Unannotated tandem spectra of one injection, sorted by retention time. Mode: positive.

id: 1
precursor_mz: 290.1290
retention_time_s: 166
peakList:
  96.044: 2793
  96.050: 1186
  111.044: 10000
  128.066: 2996
  128.075: 3567
  172.062: 8599
  191.083: 1356
  218.111: 1826
  254.133: 2177
  272.149: 6958

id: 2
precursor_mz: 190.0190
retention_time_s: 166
peakList:
  82.075: 913
  103.057: 661
  109.081: 2566
  116.046: 4600
  116.055: 4065
  131.073: 740
  144.043: 10000
  144.054: 3459
  148.070: 661
  172.040: 740

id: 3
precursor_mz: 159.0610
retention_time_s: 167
peakList:
  90.046: 1227
  91.056: 1227
  91.067: 1206
  104.051: 3206
  104.059: 1633
  115.057: 1973
  117.059: 10000
  117.070: 1497
  118.067: 1272
  130.071: 2673

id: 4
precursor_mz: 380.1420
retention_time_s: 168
peakList:
  72.083: 1192
  84.048: 856
  109.857: 1611
  207.970: 705
  226.088: 1041
  230.121: 10000
  320.085: 890
  334.826: 1024
  362.154: 2031
  363.172: 671

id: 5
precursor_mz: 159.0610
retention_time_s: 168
peakList:
  77.040: 1707
  81.073: 1138
  91.053: 2471
  104.043: 950
  104.050: 3013
  115.059: 3611
  117.057: 10000
  118.064: 4119
  132.082: 1053
  144.084: 961

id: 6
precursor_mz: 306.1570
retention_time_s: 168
peakList:
  84.078: 1589
  106.064: 1865
  136.076: 1761
  171.060: 1658
  174.059: 6841
  186.054: 10000
  224.093: 2993
  232.051: 2847
  247.077: 1818
  285.122: 2280

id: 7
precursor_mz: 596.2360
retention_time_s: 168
peakList:
  97.031: 347
  157.051: 836
  214.144: 3865
  215.146: 603
  232.149: 1097
  232.160: 1941
  388.193: 641
  388.206: 338
  578.247: 10000
  579.250: 1613

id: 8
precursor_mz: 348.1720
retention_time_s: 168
peakList:
  84.081: 9004
  84.089: 1312
  85.031: 1148
  124.076: 1006
  144.105: 10000
  145.048: 898
  270.140: 1065
  288.034: 965
  288.055: 1148
  334.093: 931

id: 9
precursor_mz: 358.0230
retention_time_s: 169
peakList:
  100.083: 807
  110.102: 887
  114.093: 2196
  132.071: 1522
  210.171: 979
  212.129: 1138
  227.177: 1218
  245.213: 1434
  340.042: 10000
  341.042: 847

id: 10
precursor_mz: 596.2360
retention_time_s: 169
peakList:
  157.051: 723
  196.135: 337
  214.144: 4053
  232.154: 2410
  232.164: 523
  388.199: 911
  389.205: 367
  406.205: 342
  578.244: 10000
  579.248: 1742

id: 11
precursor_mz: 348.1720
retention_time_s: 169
peakList:
  84.081: 10000
  85.087: 476
  127.039: 819
  127.047: 531
  144.100: 2852
  144.109: 2769
  145.107: 883
  161.139: 656
  246.136: 726
  270.132: 774

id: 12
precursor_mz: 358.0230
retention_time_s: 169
peakList:
  81.069: 1085
  110.096: 882
  114.054: 669
  114.061: 1058
  114.095: 834
  132.073: 735
  150.077: 699
  280.016: 674
  340.040: 10000
  341.048: 1146

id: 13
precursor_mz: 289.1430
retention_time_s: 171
peakList:
  107.052: 3796
  108.044: 2006
  110.059: 1790
  144.093: 1790
  153.064: 1852
  160.991: 2388
  172.060: 1759
  228.139: 2253
  235.146: 10000
  272.159: 2253

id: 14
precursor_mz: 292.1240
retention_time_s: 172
peakList:
  87.044: 1046
  117.070: 1185
  131.057: 1255
  164.074: 1898
  164.084: 2737
  192.065: 7148
  193.062: 1255
  210.079: 10000
  231.126: 1743
  274.119: 1345

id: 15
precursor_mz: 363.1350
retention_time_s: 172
peakList:
  136.083: 8558
  175.055: 8052
  201.115: 8628
  214.149: 10000
  216.113: 6328
  280.165: 8127
  281.172: 6108
  303.141: 8311
  303.179: 5536
  323.120: 5822

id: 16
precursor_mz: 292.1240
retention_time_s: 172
peakList:
  91.055: 2152
  139.076: 2059
  149.064: 1484
  150.058: 1420
  152.056: 1187
  164.067: 1686
  166.083: 1428
  192.067: 10000
  210.074: 8467
  260.120: 1151

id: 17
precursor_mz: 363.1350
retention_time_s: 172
peakList:
  135.085: 5159
  138.062: 6315
  146.029: 7474
  186.119: 4724
  201.113: 4165
  256.174: 5248
  257.165: 4358
  280.163: 10000
  303.144: 9965
  303.168: 5694

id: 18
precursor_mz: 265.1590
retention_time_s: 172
peakList:
  69.042: 1878
  69.047: 2437
  79.057: 765
  119.057: 932
  137.075: 956
  151.116: 932
  167.117: 10000
  167.127: 4127
  168.125: 1494
  183.114: 3527

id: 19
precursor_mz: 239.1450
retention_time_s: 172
peakList:
  91.054: 1079
  104.048: 885
  106.030: 926
  112.067: 1297
  112.078: 2203
  139.085: 3238
  139.092: 4045
  140.031: 1317
  157.102: 10000
  221.170: 906

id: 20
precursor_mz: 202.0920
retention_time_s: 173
peakList:
  108.046: 630
  116.060: 532
  130.071: 707
  142.070: 1033
  143.073: 10000
  144.072: 685
  145.064: 1676
  146.065: 539
  156.085: 563
  202.090: 1665

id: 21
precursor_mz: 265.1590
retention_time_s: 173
peakList:
  69.048: 6236
  105.037: 839
  137.125: 1826
  145.033: 854
  151.122: 1693
  164.066: 810
  167.118: 10000
  179.127: 1237
  183.112: 4548
  183.126: 1255

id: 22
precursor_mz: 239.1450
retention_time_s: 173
peakList:
  81.071: 1899
  86.062: 1675
  93.074: 1825
  111.056: 1899
  112.079: 7370
  134.059: 1800
  139.088: 9740
  157.099: 10000
  158.002: 1600
  221.162: 2859

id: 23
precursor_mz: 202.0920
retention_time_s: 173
peakList:
  107.051: 1171
  115.057: 776
  117.079: 756
  133.067: 728
  142.071: 597
  143.074: 10000
  144.079: 612
  145.066: 1220
  186.093: 728
  202.091: 2135

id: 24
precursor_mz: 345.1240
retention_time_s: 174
peakList:
  115.077: 8873
  126.058: 4551
  137.101: 6518
  144.068: 5245
  217.092: 3780
  247.184: 9006
  247.195: 3775
  265.191: 10000
  294.105: 3934
  328.174: 8947

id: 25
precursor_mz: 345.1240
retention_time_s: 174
peakList:
  98.019: 3517
  137.067: 3171
  150.973: 4068
  199.176: 3310
  214.145: 3310
  247.184: 5514
  263.183: 3386
  265.188: 3310
  286.148: 3310
  328.182: 10000

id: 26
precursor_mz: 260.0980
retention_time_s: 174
peakList:
  107.051: 4355
  119.047: 1399
  120.054: 685
  137.062: 2417
  159.081: 623
  178.961: 1299
  191.103: 1096
  245.105: 10000
  246.106: 676
  246.120: 584

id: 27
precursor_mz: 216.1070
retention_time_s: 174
peakList:
  79.057: 2563
  81.070: 4355
  107.068: 2769
  107.077: 10000
  108.079: 3726
  108.086: 3262
  170.099: 2394
  173.061: 6528
  188.076: 2974
  198.129: 9673

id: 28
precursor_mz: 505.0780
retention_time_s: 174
peakList:
  158.998: 4319
  159.007: 975
  201.019: 1089
  219.034: 10000
  279.059: 458
  289.141: 401
  339.074: 6807
  339.091: 1625
  340.073: 1309
  410.201: 764

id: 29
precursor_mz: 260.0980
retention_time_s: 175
peakList:
  107.050: 3347
  108.083: 782
  119.050: 1129
  119.057: 969
  137.055: 850
  137.068: 995
  178.966: 800
  179.085: 569
  245.106: 10000
  246.107: 1194

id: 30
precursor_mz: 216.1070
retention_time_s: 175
peakList:
  81.070: 5870
  107.073: 4545
  107.078: 3399
  108.082: 10000
  170.082: 4270
  171.086: 3489
  173.061: 5677
  196.110: 3378
  198.131: 8056
  216.105: 4763

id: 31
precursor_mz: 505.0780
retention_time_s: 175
peakList:
  158.998: 10000
  208.173: 1273
  219.034: 8628
  280.172: 1169
  339.067: 3408
  339.081: 5532
  379.154: 1586
  391.154: 3613
  436.198: 1949
  487.240: 1144

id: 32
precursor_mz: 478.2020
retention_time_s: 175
peakList:
  137.078: 961
  148.050: 1398
  149.022: 1158
  214.142: 5083
  214.161: 2119
  232.152: 1398
  460.216: 10000
  460.233: 2052
  461.140: 983
  461.226: 2671

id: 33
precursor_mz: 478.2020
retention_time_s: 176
peakList:
  132.067: 1229
  206.136: 1047
  214.140: 6782
  215.148: 959
  232.159: 2549
  295.025: 1047
  317.052: 979
  419.171: 1047
  460.217: 10000
  461.215: 1807

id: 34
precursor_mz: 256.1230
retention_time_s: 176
peakList:
  91.053: 8128
  93.053: 7095
  96.047: 10000
  115.057: 8649
  123.096: 6747
  132.065: 7264
  134.088: 8304
  135.040: 8304
  156.064: 7264
  239.179: 8128

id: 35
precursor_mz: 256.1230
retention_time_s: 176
peakList:
  83.082: 5044
  95.056: 4609
  98.064: 5718
  105.039: 3992
  114.057: 7305
  121.071: 10000
  132.070: 3918
  156.097: 3914
  211.079: 6694
  239.187: 4175

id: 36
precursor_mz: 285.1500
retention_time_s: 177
peakList:
  114.090: 2200
  154.055: 1122
  177.132: 1228
  177.141: 6514
  219.150: 5713
  221.162: 1740
  221.172: 1428
  237.159: 1956
  249.160: 10000
  267.173: 3745

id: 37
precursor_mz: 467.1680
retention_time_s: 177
peakList:
  150.056: 1625
  184.082: 2393
  281.157: 1477
  305.138: 10000
  306.139: 1300
  330.147: 1448
  337.032: 1329
  352.155: 1329
  363.106: 1506
  409.191: 1388

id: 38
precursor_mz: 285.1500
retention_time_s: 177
peakList:
  168.099: 967
  177.138: 2410
  177.152: 1543
  219.150: 3281
  223.045: 1024
  249.162: 10000
  250.180: 974
  267.166: 1587
  267.183: 2048
  268.171: 1114

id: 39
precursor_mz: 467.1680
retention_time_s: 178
peakList:
  167.073: 3617
  215.131: 5236
  261.131: 6188
  266.192: 5523
  305.135: 6664
  305.166: 4093
  330.169: 3902
  348.145: 10000
  349.096: 4190
  377.167: 6852

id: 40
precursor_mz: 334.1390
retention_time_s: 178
peakList:
  112.117: 1859
  178.080: 1501
  209.095: 3164
  211.115: 3191
  221.096: 2211
  237.091: 10000
  238.101: 3147
  239.106: 2664
  249.089: 1709
  267.102: 1633

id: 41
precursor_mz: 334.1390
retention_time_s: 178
peakList:
  183.083: 3687
  193.108: 3003
  209.094: 6626
  211.104: 2192
  216.092: 3003
  221.096: 5610
  237.087: 5991
  237.098: 10000
  239.110: 3081
  327.243: 2949

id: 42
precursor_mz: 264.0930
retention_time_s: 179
peakList:
  129.073: 1663
  152.067: 2139
  165.067: 1396
  166.080: 1409
  167.087: 10000
  167.121: 4270
  182.085: 1670
  183.109: 1445
  183.119: 2333
  232.945: 1312

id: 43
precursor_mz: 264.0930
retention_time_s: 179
peakList:
  129.070: 2551
  165.035: 1454
  165.073: 3032
  167.087: 10000
  167.116: 4941
  167.124: 4519
  183.110: 3962
  183.119: 3347
  211.084: 2871
  232.947: 2751

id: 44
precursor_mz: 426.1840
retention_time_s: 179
peakList:
  84.081: 7866
  84.090: 2664
  85.030: 2539
  114.062: 1530
  121.063: 2311
  121.070: 2247
  144.101: 10000
  151.045: 1558
  288.142: 4646
  306.160: 2603

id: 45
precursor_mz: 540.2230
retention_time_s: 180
peakList:
  84.082: 1746
  144.101: 1103
  144.108: 1365
  270.131: 728
  271.137: 938
  288.145: 10000
  289.149: 934
  361.159: 738
  418.146: 703
  522.237: 715

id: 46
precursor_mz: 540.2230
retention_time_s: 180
peakList:
  84.080: 1538
  144.102: 4690
  217.132: 1375
  270.125: 1145
  270.135: 1493
  270.147: 2076
  288.144: 10000
  288.158: 1830
  289.150: 3345
  522.251: 1149

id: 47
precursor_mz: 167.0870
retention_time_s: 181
peakList:
  68.043: 651
  83.085: 684
  84.960: 10000
  85.045: 977
  85.075: 701
  125.052: 831
  139.058: 1416
  149.074: 2052
  152.056: 655
  167.085: 1732

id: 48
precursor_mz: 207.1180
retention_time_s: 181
peakList:
  84.960: 10000
  104.055: 668
  108.045: 1001
  114.949: 493
  144.083: 507
  146.062: 812
  149.071: 473
  150.075: 1089
  161.087: 524
  171.098: 586

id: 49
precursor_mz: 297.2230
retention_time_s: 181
peakList:
  68.056: 1293
  112.113: 10000
  127.025: 2104
  134.098: 1344
  171.092: 1293
  183.110: 1344
  198.128: 2661
  198.147: 1648
  215.111: 3066
  216.099: 1471

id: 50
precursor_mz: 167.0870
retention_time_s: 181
peakList:
  83.090: 563
  84.961: 10000
  85.039: 1674
  85.077: 584
  122.089: 597
  137.084: 662
  139.097: 649
  149.070: 1233
  152.062: 688
  165.072: 1116

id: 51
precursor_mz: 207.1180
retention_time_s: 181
peakList:
  84.959: 10000
  108.045: 3999
  123.074: 1069
  125.074: 2114
  144.062: 1014
  144.089: 1849
  148.121: 1165
  150.076: 1708
  150.087: 1403
  161.116: 1014

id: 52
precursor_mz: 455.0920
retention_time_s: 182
peakList:
  98.104: 3745
  224.022: 1963
  306.076: 2512
  306.149: 2786
  311.075: 2146
  327.147: 2101
  329.090: 10000
  393.119: 5262
  395.101: 2101
  411.193: 2146

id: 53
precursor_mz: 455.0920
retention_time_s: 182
peakList:
  215.138: 3313
  223.086: 1584
  237.989: 2412
  269.063: 1584
  329.085: 10000
  329.108: 1851
  342.227: 1620
  367.077: 2304
  393.114: 2376
  421.287: 1836

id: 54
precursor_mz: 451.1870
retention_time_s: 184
peakList:
  144.111: 5389
  199.043: 5936
  258.043: 4946
  283.029: 4946
  304.090: 6049
  304.176: 5276
  319.162: 7256
  331.192: 5276
  350.138: 5389
  377.160: 10000

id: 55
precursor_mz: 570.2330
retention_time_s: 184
peakList:
  84.083: 2183
  144.101: 1455
  213.047: 887
  247.103: 781
  270.141: 2786
  273.078: 834
  288.146: 10000
  289.143: 728
  369.060: 816
  457.260: 1154

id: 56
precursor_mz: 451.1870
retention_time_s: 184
peakList:
  113.984: 5754
  191.073: 6991
  296.119: 6991
  316.142: 9732
  330.163: 5000
  331.165: 8361
  331.180: 7263
  352.853: 10000
  371.156: 9179
  373.130: 7263

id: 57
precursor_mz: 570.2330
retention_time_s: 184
peakList:
  105.034: 1050
  126.093: 840
  144.106: 2074
  159.000: 971
  270.145: 997
  288.148: 10000
  288.164: 1584
  289.152: 1390
  347.101: 2047
  409.104: 971

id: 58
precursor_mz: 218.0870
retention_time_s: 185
peakList:
  132.081: 1626
  136.073: 2695
  160.052: 2242
  174.069: 1827
  174.090: 2295
  175.066: 2157
  175.077: 8574
  175.102: 2483
  202.087: 10000
  203.095: 9521

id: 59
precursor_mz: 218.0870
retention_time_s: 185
peakList:
  132.081: 3269
  136.073: 2725
  136.083: 4016
  160.054: 2896
  174.093: 1921
  175.075: 8521
  186.090: 2269
  202.087: 10000
  203.093: 5977
  203.104: 1389

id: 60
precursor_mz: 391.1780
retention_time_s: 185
peakList:
  130.050: 4509
  132.067: 1827
  208.058: 3550
  208.068: 4075
  212.131: 10000
  225.097: 3379
  238.072: 2883
  291.175: 1473
  337.171: 1230
  355.194: 1389

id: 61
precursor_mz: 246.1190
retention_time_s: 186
peakList:
  81.073: 1443
  107.047: 1387
  149.027: 3960
  164.072: 10000
  165.075: 1836
  200.109: 1649
  220.038: 1443
  229.109: 1278
  231.116: 1294
  246.116: 2732

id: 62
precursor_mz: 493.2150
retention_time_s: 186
peakList:
  85.038: 1815
  101.126: 3960
  208.060: 10000
  208.071: 4150
  209.068: 1987
  227.080: 2507
  307.165: 1864
  307.179: 4409
  332.105: 1786
  476.222: 2288

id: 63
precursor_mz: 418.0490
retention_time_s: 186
peakList:
  188.032: 1025
  193.140: 974
  244.149: 1077
  246.083: 1143
  249.109: 948
  262.175: 1051
  267.103: 1230
  306.058: 10000
  332.061: 1256
  359.189: 1051

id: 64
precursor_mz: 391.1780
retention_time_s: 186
peakList:
  130.049: 5312
  132.065: 2389
  194.082: 1578
  208.061: 6611
  208.070: 1791
  212.127: 10000
  212.145: 1481
  225.091: 2178
  238.071: 2361
  307.162: 2065

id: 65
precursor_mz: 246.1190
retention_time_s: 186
peakList:
  86.061: 1464
  99.045: 1335
  135.047: 2080
  149.026: 3748
  149.046: 1376
  164.074: 10000
  203.073: 2607
  203.088: 2234
  204.104: 1694
  228.145: 1464

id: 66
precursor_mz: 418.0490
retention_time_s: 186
peakList:
  98.072: 1902
  110.074: 1932
  162.024: 2484
  244.158: 2668
  257.104: 2056
  261.034: 1565
  306.057: 10000
  307.060: 3037
  400.162: 2301
  401.230: 1779

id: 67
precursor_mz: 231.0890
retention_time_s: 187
peakList:
  77.036: 2174
  107.049: 5327
  107.054: 2474
  108.053: 10000
  113.116: 2710
  118.064: 2408
  145.021: 2341
  188.106: 2976
  214.132: 2549
  227.743: 2040

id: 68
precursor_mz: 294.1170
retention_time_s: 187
peakList:
  91.060: 2040
  95.051: 1796
  100.081: 2981
  112.109: 5669
  112.116: 10000
  166.106: 1859
  178.118: 1602
  194.038: 1603
  231.069: 2372
  265.161: 1506

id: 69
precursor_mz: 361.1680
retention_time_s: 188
peakList:
  130.044: 1832
  130.053: 10000
  162.056: 2546
  164.072: 1763
  164.081: 2532
  168.141: 4089
  208.059: 3416
  208.068: 2483
  212.127: 8169
  281.187: 2269

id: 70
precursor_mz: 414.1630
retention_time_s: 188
peakList:
  104.108: 2456
  105.118: 376
  157.084: 506
  184.073: 10000
  185.085: 458
  218.113: 773
  230.120: 342
  231.149: 370
  256.144: 438
  397.241: 390

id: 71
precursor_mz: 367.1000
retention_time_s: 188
peakList:
  145.025: 1536
  189.035: 1680
  189.046: 3601
  189.056: 1362
  233.069: 10000
  277.096: 6001
  277.109: 2479
  278.098: 1443
  321.123: 6323
  332.261: 1250

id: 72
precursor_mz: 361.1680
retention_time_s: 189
peakList:
  100.111: 1104
  130.050: 10000
  162.056: 1306
  164.070: 3120
  168.142: 2656
  182.082: 1256
  198.073: 1699
  208.064: 7471
  212.125: 4592
  212.136: 6235

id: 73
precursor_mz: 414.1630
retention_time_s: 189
peakList:
  86.100: 1146
  104.108: 4309
  104.115: 1089
  112.118: 616
  124.999: 585
  184.073: 10000
  218.117: 1138
  231.138: 693
  265.151: 569
  414.163: 640

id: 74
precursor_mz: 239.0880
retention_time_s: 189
peakList:
  91.055: 543
  93.057: 1245
  106.065: 688
  108.087: 736
  136.077: 10000
  137.084: 524
  139.088: 593
  139.095: 843
  194.094: 537
  197.099: 611

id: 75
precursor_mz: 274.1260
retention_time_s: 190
peakList:
  88.045: 1954
  112.110: 1813
  151.041: 2024
  162.114: 1765
  182.077: 2201
  197.099: 6826
  225.085: 3555
  225.095: 2944
  242.108: 3650
  257.129: 10000

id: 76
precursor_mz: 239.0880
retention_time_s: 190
peakList:
  93.057: 1522
  93.068: 825
  106.063: 978
  108.082: 481
  118.060: 505
  133.039: 609
  136.077: 10000
  139.085: 724
  157.099: 732
  157.107: 486

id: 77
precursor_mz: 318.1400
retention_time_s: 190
peakList:
  169.101: 1477
  179.090: 1234
  197.096: 4158
  209.094: 1777
  209.108: 1205
  210.069: 1508
  225.093: 7896
  237.092: 10000
  238.096: 2351
  300.159: 1279

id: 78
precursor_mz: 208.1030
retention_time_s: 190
peakList:
  80.049: 1787
  81.035: 1052
  83.062: 1144
  84.961: 10000
  92.054: 1041
  107.071: 2206
  108.050: 1190
  119.073: 2094
  127.090: 3757
  162.131: 1154

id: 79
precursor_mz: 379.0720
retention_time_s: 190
peakList:
  130.076: 1720
  235.975: 2145
  235.986: 3433
  250.004: 1847
  266.189: 10000
  273.115: 1816
  280.105: 1816
  296.177: 1880
  362.198: 1752
  362.217: 2390

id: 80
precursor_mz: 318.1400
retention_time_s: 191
peakList:
  160.125: 2415
  166.082: 2123
  179.090: 1831
  200.076: 2025
  207.076: 2651
  209.098: 2333
  225.089: 4941
  225.099: 7578
  237.093: 10000
  300.159: 2852

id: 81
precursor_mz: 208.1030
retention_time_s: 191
peakList:
  81.035: 1005
  84.961: 10000
  108.044: 945
  118.066: 483
  119.021: 469
  126.953: 571
  127.086: 505
  127.096: 659
  162.126: 1069
  163.128: 640

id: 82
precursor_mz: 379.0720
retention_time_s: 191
peakList:
  137.102: 3271
  185.040: 3271
  217.052: 7009
  221.020: 3405
  229.158: 3271
  266.185: 10000
  266.200: 6502
  333.062: 3271
  333.085: 3338
  337.103: 6010

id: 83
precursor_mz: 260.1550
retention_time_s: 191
peakList:
  81.035: 552
  86.060: 733
  113.060: 5093
  128.073: 1974
  160.096: 864
  168.139: 513
  210.151: 1002
  242.175: 10000
  243.182: 566
  245.113: 402

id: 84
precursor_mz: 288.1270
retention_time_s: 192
peakList:
  91.056: 2722
  107.048: 4939
  107.055: 3259
  119.049: 6040
  119.057: 2023
  147.044: 7935
  196.043: 2461
  197.102: 3586
  225.095: 10000
  270.149: 7246

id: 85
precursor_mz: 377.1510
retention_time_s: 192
peakList:
  96.046: 5055
  152.090: 6693
  154.055: 5128
  162.063: 5128
  212.137: 4312
  215.128: 10000
  226.099: 5128
  315.201: 4183
  320.143: 4312
  329.674: 4757

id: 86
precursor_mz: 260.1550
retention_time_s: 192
peakList:
  71.050: 394
  86.059: 648
  86.065: 392
  113.062: 4619
  128.074: 774
  160.097: 1317
  210.150: 472
  242.176: 10000
  243.180: 1885
  245.127: 612

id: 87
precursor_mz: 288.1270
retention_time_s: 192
peakList:
  107.051: 5000
  119.051: 4282
  135.044: 1963
  147.046: 10000
  147.054: 1930
  164.077: 3740
  201.012: 1847
  225.093: 9844
  270.145: 2927
  270.158: 2803

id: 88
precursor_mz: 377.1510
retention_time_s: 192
peakList:
  160.078: 1746
  167.089: 1618
  208.974: 1396
  212.127: 2665
  215.131: 10000
  278.114: 1650
  290.096: 1904
  296.123: 1396
  333.116: 2603
  360.220: 1396

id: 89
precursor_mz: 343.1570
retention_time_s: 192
peakList:
  100.113: 5107
  100.117: 2036
  130.052: 10000
  164.072: 3247
  164.084: 2054
  168.139: 4937
  198.081: 4077
  202.094: 2065
  208.064: 2039
  212.129: 8423

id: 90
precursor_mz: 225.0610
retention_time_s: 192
peakList:
  153.076: 2318
  154.080: 3577
  157.068: 3164
  178.074: 4341
  178.083: 5718
  179.086: 6538
  181.066: 8340
  182.073: 10000
  207.080: 2000
  210.067: 2864

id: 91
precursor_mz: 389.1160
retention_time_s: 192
peakList:
  182.042: 10000
  203.042: 4588
  213.046: 5415
  241.085: 4314
  245.116: 4221
  299.150: 5415
  327.145: 5807
  327.158: 8077
  371.123: 5506
  371.186: 4681

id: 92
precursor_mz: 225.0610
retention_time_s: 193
peakList:
  141.071: 2749
  153.068: 4243
  154.078: 2866
  165.071: 3206
  178.079: 10000
  179.084: 5054
  179.094: 2742
  181.065: 8599
  182.072: 8042
  210.068: 2188

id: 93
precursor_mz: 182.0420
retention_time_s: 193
peakList:
  56.944: 2095
  77.042: 1468
  97.970: 3695
  108.082: 974
  152.062: 4773
  153.069: 10000
  154.073: 981
  164.073: 1254
  165.062: 1740
  165.081: 1189

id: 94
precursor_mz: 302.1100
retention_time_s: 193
peakList:
  91.055: 1151
  107.049: 1854
  119.050: 10000
  135.046: 926
  147.046: 3208
  147.054: 1031
  150.095: 1918
  239.081: 1177
  266.055: 1270
  284.131: 1469

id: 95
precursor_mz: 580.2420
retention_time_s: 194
peakList:
  115.045: 2795
  157.052: 2020
  214.146: 7993
  232.153: 1760
  388.195: 2908
  439.221: 2153
  562.247: 10000
  562.267: 3538
  563.242: 1501
  563.260: 3440

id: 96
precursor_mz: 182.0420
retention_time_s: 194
peakList:
  97.970: 2032
  152.060: 2168
  152.071: 2194
  153.072: 10000
  154.072: 1575
  154.081: 726
  155.097: 1072
  164.062: 850
  165.071: 687
  168.064: 645

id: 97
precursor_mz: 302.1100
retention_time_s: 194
peakList:
  91.052: 1683
  91.057: 1985
  107.049: 2673
  119.049: 10000
  146.062: 1412
  150.091: 2427
  178.087: 1882
  225.091: 1562
  258.196: 1713
  285.134: 1544

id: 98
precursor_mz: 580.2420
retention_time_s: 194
peakList:
  97.031: 1484
  115.040: 1450
  157.050: 1224
  175.064: 2659
  214.143: 6519
  214.158: 2969
  232.155: 3350
  388.194: 2866
  562.247: 10000
  563.247: 3010

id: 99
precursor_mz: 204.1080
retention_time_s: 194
peakList:
  134.097: 3092
  146.092: 1711
  160.109: 5715
  160.118: 2862
  161.118: 10000
  162.126: 2843
  174.103: 1448
  176.102: 4197
  176.115: 2858
  186.131: 2508

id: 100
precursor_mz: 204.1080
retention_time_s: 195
peakList:
  133.087: 4277
  160.078: 2139
  160.113: 10000
  161.120: 7012
  162.131: 9093
  164.067: 2023
  176.105: 4448
  176.112: 3621
  177.123: 3778
  186.123: 2390

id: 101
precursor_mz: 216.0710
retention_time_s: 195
peakList:
  115.058: 881
  142.065: 3313
  143.074: 10000
  144.080: 1357
  156.080: 1710
  158.097: 980
  170.101: 1064
  173.061: 4841
  200.108: 1736
  201.115: 922

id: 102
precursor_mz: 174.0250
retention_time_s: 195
peakList:
  77.040: 1198
  91.054: 590
  101.042: 570
  103.055: 931
  128.047: 7871
  128.054: 9712
  129.054: 991
  130.065: 10000
  131.072: 1456
  156.056: 1415

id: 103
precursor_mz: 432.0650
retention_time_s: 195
peakList:
  84.077: 1264
  101.081: 1458
  112.120: 2113
  149.022: 1482
  162.019: 10000
  163.019: 1118
  242.051: 1312
  300.096: 1045
  306.058: 6778
  415.136: 1554

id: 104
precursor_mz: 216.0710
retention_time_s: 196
peakList:
  115.054: 2881
  142.067: 1609
  143.073: 10000
  143.082: 2834
  144.080: 1793
  156.081: 2103
  170.095: 1230
  170.103: 1044
  173.062: 4602
  200.107: 2236

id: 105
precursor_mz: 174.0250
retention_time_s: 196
peakList:
  103.053: 334
  103.058: 317
  128.050: 10000
  128.057: 2173
  129.050: 665
  129.057: 447
  129.069: 269
  130.066: 5171
  131.061: 243
  131.075: 303

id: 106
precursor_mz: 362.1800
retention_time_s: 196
peakList:
  84.081: 10000
  132.064: 1011
  144.103: 8271
  213.090: 1249
  261.126: 1030
  288.148: 1299
  305.160: 3313
  319.136: 2272
  319.150: 1011
  344.165: 713

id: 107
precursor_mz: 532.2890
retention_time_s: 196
peakList:
  84.081: 494
  144.107: 895
  173.141: 371
  270.136: 638
  288.144: 1442
  289.151: 422
  306.155: 10000
  307.160: 1176
  514.299: 2192
  515.303: 430

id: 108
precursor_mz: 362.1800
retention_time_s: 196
peakList:
  84.082: 10000
  119.049: 820
  127.040: 1418
  144.102: 7734
  186.115: 923
  288.144: 1050
  305.156: 2302
  319.132: 1323
  319.145: 3252
  362.180: 1158

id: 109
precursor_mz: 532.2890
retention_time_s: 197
peakList:
  144.104: 521
  152.050: 1029
  184.083: 459
  209.156: 872
  288.150: 900
  306.157: 10000
  307.155: 582
  514.309: 1564
  515.312: 516
  532.282: 622

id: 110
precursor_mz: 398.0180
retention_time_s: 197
peakList:
  108.052: 1917
  109.035: 1252
  112.115: 1584
  156.106: 1150
  203.154: 1304
  249.119: 1201
  285.035: 2325
  352.219: 1456
  357.018: 10000
  357.037: 2197

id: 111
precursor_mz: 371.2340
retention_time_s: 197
peakList:
  100.113: 854
  128.070: 1891
  128.078: 1541
  182.154: 1096
  188.107: 1429
  209.167: 873
  210.149: 10000
  227.186: 673
  228.142: 530
  244.202: 591

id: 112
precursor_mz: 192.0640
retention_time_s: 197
peakList:
  105.074: 1575
  110.013: 1857
  110.062: 10000
  111.052: 1771
  111.060: 2981
  118.073: 2334
  135.092: 1547
  151.054: 6860
  152.068: 1575
  162.038: 1801

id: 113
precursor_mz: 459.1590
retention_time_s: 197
peakList:
  108.083: 7091
  149.025: 3765
  178.071: 2138
  260.119: 1958
  263.160: 1807
  301.179: 1777
  327.087: 3582
  333.081: 10000
  360.181: 2121
  398.158: 1867

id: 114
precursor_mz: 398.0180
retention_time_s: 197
peakList:
  149.037: 1361
  165.102: 769
  238.153: 799
  249.126: 3008
  281.080: 1154
  311.011: 917
  329.024: 872
  339.006: 1228
  357.021: 10000
  358.018: 1691

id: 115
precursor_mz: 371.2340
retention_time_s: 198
peakList:
  128.074: 1173
  182.154: 2532
  182.163: 1166
  188.107: 2485
  209.165: 701
  210.149: 10000
  211.152: 1245
  227.181: 1195
  228.140: 1501
  244.206: 1012

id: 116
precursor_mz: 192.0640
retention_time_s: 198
peakList:
  68.985: 1823
  94.028: 1080
  94.069: 1277
  110.062: 10000
  122.026: 2329
  134.059: 1465
  147.086: 1920
  149.023: 1632
  151.055: 7373
  152.060: 1104

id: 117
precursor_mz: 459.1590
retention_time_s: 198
peakList:
  108.083: 7956
  145.063: 5618
  190.118: 6193
  225.200: 6574
  286.175: 6743
  297.058: 7048
  306.149: 6859
  333.080: 10000
  342.167: 6763
  360.163: 5627

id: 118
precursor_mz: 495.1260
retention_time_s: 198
peakList:
  107.052: 4401
  115.053: 5702
  132.068: 4301
  214.144: 5900
  350.181: 10000
  375.204: 9125
  378.193: 4602
  421.201: 5502
  477.220: 5401
  478.211: 4571

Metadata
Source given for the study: cover crops
Preparation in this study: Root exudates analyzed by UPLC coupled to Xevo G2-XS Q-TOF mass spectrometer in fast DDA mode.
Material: root exudate
Title: CoverCrop RootExudates LCMS/MS DDA
